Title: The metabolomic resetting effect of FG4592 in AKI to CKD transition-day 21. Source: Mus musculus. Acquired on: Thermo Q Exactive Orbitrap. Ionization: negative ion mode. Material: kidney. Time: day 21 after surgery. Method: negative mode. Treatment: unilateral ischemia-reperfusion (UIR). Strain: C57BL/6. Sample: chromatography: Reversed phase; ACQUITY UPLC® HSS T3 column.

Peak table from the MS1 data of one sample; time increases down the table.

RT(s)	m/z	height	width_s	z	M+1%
482	87.007	4.2e5	6	-	-
483	143.914	2.9e5	25	-	-
483	164.071	6.9e5	17	-	-
483	137.023	2.8e5	8	-	-
483	243.081	3.6e4	4	-	-
484	122.023	5.0e5	12	-	-
484	337.090	4.5e4	64	-	-
484	273.171	4.4e4	9	-	-
485	291.938	1.9e5	5	-	-
485	160.039	1.9e5	4	-	-
485	252.034	7.9e4	3	-	-
485	174.022	7.1e4	5	-	-
485	263.060	5.9e4	7	-	-
485	213.015	5.5e4	5	-	-
485	304.123	4.1e4	7	-	-
485	360.240	3.7e4	4	-	-
485	329.912	3.5e4	4	-	-
485	109.003	4.8e5	4	-	-
485	293.935	1.9e5	4	-	-
485	295.932	7.1e4	4	-	-
485	356.931	5.0e4	3	-	-
486	118.050	2.3e5	6	-	-
486	354.934	4.5e4	5	-	-
486	131.089	1.3e5	185	-	-
486	202.000	6.5e4	4	-	-
487	266.140	3.9e4	6	-	-
488	109.003	4.6e5	2	-	-
488	137.023	2.8e5	2	-	-
488	268.039	7.7e4	6	-	-
488	361.151	3.4e4	6	-	-
489	256.156	3.9e4	6	-	-
489	222.059	3.6e4	4	-	-
490	109.003	4.4e5	2	-	-
490	169.991	5.6e4	5	-	-
490	126.001	4.2e4	5	-	-
491	116.034	2.4e5	33	-	-
491	210.931	5.0e4	106	-	-
491	248.006	4.8e4	4	-	-
491	369.229	3.7e4	8	-	-
491	166.043	3.6e4	65	-	-
491	118.050	2.2e5	1	-	-
492	235.954	6.2e4	59	-	-
492	404.106	4.2e4	34	-	-
492	281.061	4.2e4	6	-	-
492	109.003	4.8e5	2	-	-
492	313.120	2.6e5	7	-	-
493	307.131	6.0e4	3	-	-
493	201.113	9.7e4	8	-	-
493	286.167	3.5e4	10	-	-
494	124.039	3.4e5	2	-	-
494	200.129	6.6e4	5	-	-
494	539.124	3.7e4	4	-	-
494	122.023	4.9e5	4	-	-
494	131.034	3.0e5	17	-	-
494	136.998	1.8e5	88	1	7
495	284.080	4.5e5	3	1	10
495	314.124	5.7e4	6	-	-
496	267.081	3.3e4	3	-	-
496	514.326	1.6e5	3	1	31
496	487.307	8.8e4	3	1	31
496	242.140	6.9e4	5	-	-
496	261.071	6.1e4	5	-	-
497	219.123	4.4e4	8	-	-
497	281.140	3.8e4	12	-	-
497	349.003	3.6e4	3	-	-
498	278.107	9.3e4	4	-	-
499	293.064	1.0e5	4	-	-
499	109.003	5.3e5	14	-	-
499	136.890	4.1e5	22	-	-
499	169.086	4.9e4	8	-	-
500	122.023	4.9e5	7	-	-
500	142.050	3.3e5	183	-	-
501	124.039	3.1e5	3	-	-
501	229.053	5.6e4	5	-	-
501	234.974	3.6e4	5	-	-
502	247.155	1.3e5	7	1	15
503	515.088	1.9e5	4	1	25
503	473.147	4.1e4	4	-	-
504	134.046	5.5e5	24	-	-
504	87.007	4.4e5	9	-	-
504	137.023	2.9e5	15	-	-
504	118.050	2.5e5	13	-	-
504	221.082	1.2e5	14	-	-
504	116.070	6.5e5	59	-	-
504	263.129	1.4e5	5	-	-
505	387.240	7.9e4	9	1	35
505	268.085	6.0e4	3	-	-
506	164.071	7.6e5	25	-	-
506	124.039	3.4e5	12	-	-
506	320.151	1.1e5	4	1	19
506	256.156	4.5e4	4	-	-
507	137.023	3.0e5	3	-	-
507	316.891	3.6e4	64	-	-
507	109.003	6.0e5	6	-	-
507	131.034	2.8e5	11	-	-
507	143.914	2.6e5	12	-	-
507	273.171	1.0e5	8	-	-
507	302.198	7.8e4	11	-	-
507	137.891	7.1e4	47	-	-
507	257.176	5.9e4	13	-	-
